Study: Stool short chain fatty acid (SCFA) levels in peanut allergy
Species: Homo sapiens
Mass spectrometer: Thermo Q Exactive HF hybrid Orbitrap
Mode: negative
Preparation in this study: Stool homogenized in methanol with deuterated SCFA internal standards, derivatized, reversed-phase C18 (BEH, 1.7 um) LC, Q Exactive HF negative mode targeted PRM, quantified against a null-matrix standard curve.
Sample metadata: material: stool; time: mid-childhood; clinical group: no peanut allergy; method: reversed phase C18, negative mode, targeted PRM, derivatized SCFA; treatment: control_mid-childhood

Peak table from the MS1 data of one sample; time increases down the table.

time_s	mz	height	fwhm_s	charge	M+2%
270	385.8795	7.3e3	2	-	-
271	272.8800	1.3e4	48	-	-
271	282.9532	1.2e4	32	-	-
271	204.9659	1.0e4	48	-	-
271	289.0234	9.4e3	2	-	-
271	286.9118	8.0e3	2	-	-
271	277.9139	7.4e3	6	-	-
271	390.9010	8.9e3	6	-	-
271	257.0485	7.0e3	2	-	-
271	355.8547	1.1e4	23	-	-
271	266.8819	8.6e3	5	-	-
271	199.0967	8.0e3	3	-	-
272	316.8965	2.0e4	127	-	-
272	288.9143	1.0e4	65	-	-
272	184.8963	8.6e3	5	-	-
272	222.9188	8.1e3	3	-	-
272	417.9247	1.1e4	19	-	-
272	319.8886	9.9e3	16	-	-
272	386.8619	9.6e3	10	-	-
272	281.8545	8.3e3	5	-	-
272	173.9360	7.3e3	2	-	-
272	151.0389	6.4e3	2	-	-
273	228.9935	8.0e3	2	-	-
273	426.8065	7.4e3	4	-	-
273	259.0133	1.3e4	47	-	-
273	172.8292	8.8e3	9	-	-
273	166.0134	1.3e4	26	-	-
273	244.1538	7.3e3	4	-	-
273	312.8753	7.2e3	4	-	-
274	259.9091	8.7e3	1	-	-
274	470.8857	8.1e3	5	-	-
274	236.9117	8.0e3	3	-	-
274	385.8795	7.9e3	6	-	-
274	171.0190	7.9e3	7	-	-
274	191.9301	7.4e3	5	-	-
274	216.8692	7.4e3	3	-	-
275	223.9016	2.1e4	24	-	-
275	164.8350	1.0e4	28	-	-
275	384.8747	9.7e3	4	-	-
275	186.9113	9.0e3	45	-	-
275	209.0117	8.2e3	4	-	-
275	165.8933	8.0e3	3	-	-
275	267.0459	6.8e3	4	-	-
275	239.1283	6.3e3	4	-	-
275	235.9902	1.4e4	24	-	-
275	237.9238	6.0e3	2	-	-
275	243.9556	1.4e4	42	-	-
275	306.8771	1.0e4	52	-	-
275	340.8767	7.9e3	3	-	-
275	226.0691	7.4e3	2	-	-
275	333.0178	7.3e3	2	-	-
275	317.9216	8.1e3	2	-	-
275	314.8734	7.9e3	1	-	-
275	237.9555	7.9e3	6	-	-
275	207.9842	7.3e3	11	-	-
275	189.0291	6.5e3	3	-	-
276	293.0608	1.2e4	4	-	-
276	168.9455	7.5e3	10	-	-
276	319.9832	7.1e3	5	-	-
276	267.9234	9.5e3	3	-	-
276	164.8944	9.0e3	5	-	-
276	259.9090	7.7e3	2	-	-
276	246.9230	7.0e3	2	-	-
276	214.0326	6.2e3	2	-	-
276	155.8730	1.1e4	63	-	-
276	253.8602	8.6e3	8	-	-
276	208.9824	7.0e3	2	-	-
276	247.8897	6.4e3	2	-	-
276	289.8900	9.3e3	6	-	-
276	227.0531	8.3e3	13	-	-
277	257.0485	7.3e3	4	-	-
277	191.9309	6.9e3	2	-	-
277	213.0373	6.4e3	2	-	-
277	226.8999	1.1e4	3	-	-
277	175.0601	9.9e3	21	-	-
277	470.8857	9.4e3	6	-	-
277	178.8778	9.1e3	5	-	-
277	239.9346	7.5e3	3	-	-
277	373.1150	1.5e4	3	-	-
277	324.9422	9.4e3	2	-	-
277	281.8545	8.7e3	2	-	-
277	355.8930	8.7e3	3	-	-
277	463.8956	8.2e3	3	-	-
277	269.0487	7.9e3	4	-	-
277	287.9157	7.8e3	9	-	-
277	373.9048	7.6e3	7	-	-
277	314.9236	7.5e3	5	-	-
278	174.9147	1.3e4	4	-	-
278	206.8394	7.3e3	3	-	-
278	348.8589	7.0e3	2	-	-
278	269.8445	6.5e3	4	-	-
278	231.8707	8.5e3	15	-	-
278	237.9238	7.3e3	2	-	-
278	231.0869	7.1e3	4	-	-
278	237.8970	1.1e4	19	-	-
278	231.8532	1.0e4	10	-	-
278	282.9532	9.5e3	10	-	-
278	392.8461	9.5e3	7	-	-
278	183.9135	7.1e3	3	-	-
278	273.8844	6.5e3	2	-	-
279	222.9188	8.7e3	9	-	-
279	312.9349	8.2e3	4	-	-
279	226.8996	6.7e3	2	-	-
279	154.9453	1.3e4	103	-	-
279	159.9807	8.6e3	2	-	-
279	162.9072	7.9e3	7	-	-
279	255.9505	7.2e3	2	-	-
279	221.8418	7.2e3	2	-	-
279	199.0016	7.1e3	4	-	-
279	226.0691	7.1e3	6	-	-
279	243.9172	6.5e3	7	-	-
279	189.9067	6.3e3	2	-	-
279	333.9148	8.3e3	7	-	-
279	286.9118	7.5e3	7	-	-
279	384.8622	7.1e3	5	-	-
280	316.8870	2.0e4	127	-	-
280	258.8917	9.8e3	10	-	-
280	168.9192	9.0e3	7	-	-
280	333.8772	8.2e3	21	-	-
280	178.8144	1.4e4	66	-	-
280	173.9360	6.1e3	3	-	-
280	245.1026	5.9e3	2	-	-
280	266.9942	9.0e3	16	-	-
280	214.8832	6.0e3	2	-	-
280	226.8990	1.0e4	2	-	-
280	177.9046	9.2e3	76	-	-
280	180.8748	6.6e3	1	-	-
281	342.0939	8.7e3	3	-	-
281	174.9330	6.6e3	2	-	-
281	162.9072	7.5e3	2	-	-
281	257.0486	8.6e3	4	-	-
281	159.0845	8.6e3	2	-	-
281	189.0759	7.1e3	4	-	-
281	224.9026	6.4e3	3	-	-
281	180.9294	1.2e4	30	-	-
281	284.9061	8.6e3	7	-	-
281	320.8906	6.6e3	2	-	-
282	151.0389	8.2e3	4	-	-
282	208.9825	8.2e3	9	-	-
282	195.9062	7.2e3	2	-	-
282	405.8762	7.1e3	8	-	-
282	365.8487	6.4e3	4	-	-
282	314.9237	7.3e3	5	-	-
282	387.8756	8.1e3	5	-	-
282	445.8540	6.6e3	1	-	-
283	464.8687	9.8e3	24	-	-
283	168.9192	8.8e3	5	-	-
283	327.0008	7.5e3	2	-	-
283	310.8872	6.9e3	2	-	-
283	187.0603	1.0e4	33	-	-
283	168.9469	8.2e3	6	-	-
283	173.0446	8.0e3	8	-	-
283	340.8768	6.7e3	2	-	-
283	203.0917	5.9e3	2	-	-
284	267.9234	1.2e4	45	-	-
284	201.9053	9.2e3	17	-	-
284	281.8544	8.1e3	2	-	-
284	158.8918	8.0e3	36	-	-
284	368.9190	6.5e3	8	-	-
284	452.8716	8.4e3	4	-	-
284	384.8622	7.7e3	9	-	-
284	161.8929	7.2e3	10	-	-
284	208.9162	6.6e3	2	-	-
284	178.8778	6.5e3	3	-	-
284	235.8615	1.2e4	17	-	-
284	163.9403	1.0e4	31	-	-
284	236.9117	8.8e3	3	-	-
284	207.8778	7.6e3	6	-	-
284	200.9973	6.9e3	4	-	-
284	237.9555	6.3e3	2	-	-
284	371.8496	6.2e3	3	-	-
284	495.8457	5.9e3	2	-	-
285	226.8997	9.4e3	5	-	-
285	165.8933	8.4e3	4	-	-
285	183.9136	8.1e3	18	-	-
285	391.8965	8.2e3	8	-	-
285	387.8755	7.5e3	7	-	-
286	162.9072	7.7e3	4	-	-
286	308.9116	7.2e3	7	-	-
286	333.9148	1.0e4	9	-	-
286	271.9069	8.7e3	9	-	-
286	257.0486	8.1e3	22	-	-
286	460.8566	7.1e3	4	-	-
286	373.9048	7.0e3	8	-	-
286	386.8618	6.9e3	9	-	-
286	273.9231	9.7e3	11	-	-
286	321.9421	9.5e3	30	-	-
286	242.8743	9.1e3	6	-	-
286	208.8364	6.1e3	2	-	-
287	198.8846	9.5e3	22	-	-
287	247.8897	7.8e3	11	-	-
287	243.9172	7.7e3	4	-	-
287	226.8987	7.4e3	3	-	-
287	312.9350	7.1e3	6	-	-
287	377.8433	7.5e3	2	-	-
287	245.1025	7.0e3	3	-	-
287	166.9602	6.8e3	4	-	-
287	269.9058	8.6e3	10	-	-
287	239.9345	8.4e3	2	-	-
287	237.9556	7.7e3	2	-	-
287	231.8532	7.9e3	3	-	-
287	464.8781	6.4e3	3	-	-
287	178.8778	6.3e3	2	-	-
288	244.8970	1.4e4	62	-	-
288	400.9091	7.3e3	2	-	-
288	312.8753	7.2e3	7	-	-
288	231.0869	6.8e3	2	-	-
288	340.8767	6.8e3	2	-	-
288	209.0117	6.6e3	2	-	-
288	220.9232	9.0e3	57	-	-
288	470.8857	8.2e3	12	-	-
288	301.9340	7.3e3	4	-	-
288	221.8418	7.0e3	3	-	-
288	213.0373	6.8e3	7	-	-
288	281.8545	6.9e3	3	-	-
289	165.9295	9.5e3	13	-	-
289	277.9061	7.8e3	2	-	-
289	191.9304	6.9e3	3	-	-
289	195.9062	6.6e3	2	-	-
289	359.8521	6.5e3	2	-	-
289	287.0631	8.8e3	2	-	-
289	268.0572	8.6e3	3	-	-
290	332.9158	7.1e3	7	-	-
290	159.0844	7.0e3	3	-	-
290	208.9825	7.4e3	1	-	-
290	239.9346	7.2e3	3	-	-
290	169.9442	6.4e3	3	-	-
290	207.9834	6.2e3	13	-	-
290	226.9001	1.0e4	7	-	-
290	199.0016	9.3e3	9	-	-
290	179.8409	9.1e3	5	-	-
290	175.0601	8.4e3	6	-	-
290	308.9116	8.2e3	10	-	-
290	388.8738	8.1e3	1	-	-
290	227.0920	8.0e3	2	-	-
291	244.9598	1.4e4	93	-	-
291	284.9156	9.5e3	55	-	-
291	222.9188	8.6e3	46	-	-
291	424.9113	7.2e3	3	-	-
291	365.8487	6.7e3	2	-	-
291	237.9556	6.3e3	1	-	-
291	160.9143	2.1e4	99	-	-
291	173.0446	6.7e3	2	-	-
291	189.0292	6.4e3	2	-	-
291	174.9961	1.8e4	36	-	-
291	187.9409	8.5e3	7	-	-
291	172.8292	8.4e3	5	-	-
291	162.9072	7.6e3	4	-	-
292	180.9286	1.2e4	39	-	-
292	181.0154	1.1e4	36	-	-
292	360.8575	1.1e4	49	-	-
292	342.9471	9.7e3	74	-	-
292	217.1075	8.2e3	10	-	-
292	189.0759	8.1e3	4	-	-
292	164.8945	7.6e3	11	-	-
292	366.9305	7.3e3	2	-	-
292	462.8788	5.9e3	1	-	-
292	159.9808	8.7e3	6	-	-
292	320.8705	8.2e3	3	-	-
292	398.8862	8.0e3	9	-	-
292	359.8523	7.6e3	2	-	-
292	340.8768	6.9e3	2	-	-
292	224.9025	6.7e3	9	-	-
292	236.9117	6.6e3	2	-	-
292	390.8917	6.2e3	4	-	-
292	384.8746	7.6e3	8	-	-
292	168.9469	8.3e3	5	-	-
293	231.8532	6.7e3	3	-	-
293	203.0917	6.1e3	2	-	-
293	287.1861	1.5e4	2	-	-
293	221.8419	8.1e3	6	-	-
293	152.8825	7.8e3	1	-	-
293	349.8421	6.7e3	5	-	-
293	460.8566	7.4e3	7	-	-
293	271.9069	6.5e3	1	-	-
293	254.9053	9.0e3	60	-	-
293	373.9048	7.6e3	3	-	-
293	386.8617	6.5e3	3	-	-
293	191.9300	6.0e3	3	-	-
294	174.9150	1.6e4	4	-	-
294	210.9828	9.6e3	47	-	-
294	301.9341	7.9e3	14	-	-
294	319.8886	7.7e3	8	-	-
294	417.9247	7.3e3	7	-	-
294	256.9202	6.4e3	4	-	-
294	350.9233	8.1e3	2	-	-
294	420.8596	6.6e3	5	-	-
294	405.8763	6.2e3	2	-	-
295	151.0389	7.9e3	4	-	-
295	173.9360	5.7e3	7	-	-
295	387.8755	8.3e3	4	-	-
295	384.8621	7.8e3	11	-	-
295	237.9556	7.5e3	4	-	-
295	195.9062	6.4e3	5	-	-
296	168.9463	8.0e3	7	-	-
296	337.1151	7.0e3	2	-	-
296	452.8716	7.2e3	2	-	-
296	231.8707	6.5e3	5	-	-
296	165.9295	9.3e3	15	-	-
296	388.8736	8.5e3	7	-	-
296	226.8997	7.6e3	2	-	-
296	258.8916	6.8e3	8	-	-
296	159.8589	8.0e3	3	-	-
296	175.0601	7.5e3	3	-	-
296	269.9058	7.5e3	10	-	-
296	359.8522	6.8e3	3	-	-
297	281.8544	8.1e3	11	-	-
297	209.0117	8.0e3	11	-	-
297	340.8767	7.7e3	6	-	-
297	192.9701	6.9e3	5	-	-
297	162.9071	8.3e3	14	-	-
297	203.0553	8.3e3	5	-	-
297	231.0869	5.8e3	2	-	-
297	327.8592	5.8e3	3	-	-
297	215.0666	6.3e3	4	-	-
297	332.9158	8.3e3	13	-	-
297	184.8888	8.1e3	12	-	-
297	341.9053	7.5e3	3	-	-
297	312.8753	7.4e3	2	-	-
297	177.8438	7.0e3	6	-	-
297	231.8532	6.3e3	2	-	-
297	208.9824	5.9e3	1	-	-
298	159.0844	7.7e3	5	-	-
298	180.9303	6.4e3	2	-	-
298	198.9218	6.4e3	5	-	-
298	174.9330	6.1e3	3	-	-
298	237.9238	6.4e3	2	-	-
298	237.9555	6.6e3	3	-	-
299	270.0553	1.7e4	3	-	-
299	398.8862	5.8e3	2	-	-
299	385.8795	9.1e3	31	-	-
299	237.8970	8.1e3	6	-	-
299	247.8897	7.3e3	3	-	-
299	150.8854	7.2e3	4	-	-
299	324.9422	6.8e3	7	-	-
299	213.0762	5.9e3	7	-	-
299	168.9470	8.0e3	7	-	-
299	411.8807	7.9e3	2	-	-
300	188.8867	9.3e3	34	-	-
300	239.9345	6.8e3	2	-	-
300	317.8918	1.6e4	72	-	-
300	462.8785	6.9e3	16	-	-
300	201.9053	9.0e3	12	-	-
300	226.8998	7.6e3	6	-	-
300	159.9807	7.5e3	5	-	-
300	308.9116	7.0e3	2	-	-
300	218.9574	6.2e3	2	-	-
300	236.9358	6.0e3	3	-	-
301	218.9696	1.1e4	69	-	-
301	187.8879	8.8e3	2	-	-
301	355.8549	8.5e3	10	-	-
301	289.0938	8.4e3	3	-	-
301	391.8964	8.3e3	15	-	-
301	164.8944	6.5e3	3	-	-
301	266.9942	8.2e3	17	-	-
301	203.0917	7.0e3	8	-	-
301	319.8886	6.8e3	7	-	-
301	460.8566	6.7e3	6	-	-
301	240.8865	6.3e3	3	-	-
301	231.8532	6.2e3	2	-	-
301	355.8930	6.1e3	1	-	-
301	469.9126	5.9e3	3	-	-
301	273.9230	7.8e3	2	-	-
301	333.8771	7.7e3	3	-	-
301	231.0868	6.8e3	2	-	-
301	385.9386	6.2e3	3	-	-
301	299.8408	5.8e3	5	-	-
302	165.8933	7.1e3	19	-	-
302	388.8735	1.1e4	14	-	-
302	470.8857	8.9e3	42	-	-
302	320.8905	7.6e3	12	-	-
302	178.8777	7.5e3	2	-	-
302	420.8596	7.1e3	3	-	-
302	271.9068	6.8e3	7	-	-
302	393.8493	6.7e3	5	-	-
302	237.9555	6.6e3	2	-	-
302	238.8801	6.4e3	3	-	-
302	226.0690	6.0e3	2	-	-
302	229.1439	1.4e4	3	-	-
302	333.9148	9.8e3	16	-	-
302	152.8825	6.9e3	6	-	-
302	221.8418	6.3e3	1	-	-
302	277.9060	6.3e3	3	-	-
302	242.8746	8.1e3	15	-	-
302	214.1441	7.2e3	11	-	-
302	350.9234	6.7e3	5	-	-
302	172.8292	6.6e3	10	-	-
303	174.9330	7.6e3	3	-	-
303	464.8686	7.5e3	8	-	-
303	314.8732	6.4e3	2	-	-
303	187.9104	8.3e3	14	-	-
303	215.0666	7.0e3	7	-	-
303	359.8521	6.8e3	3	-	-
303	231.8707	5.9e3	3	-	-
303	259.9090	8.2e3	22	-	-
304	237.8970	8.6e3	2	-	-
304	255.9503	7.4e3	4	-	-
304	357.0838	5.9e3	2	-	-
304	423.8426	8.5e3	9	-	-
304	258.8917	7.9e3	3	-	-
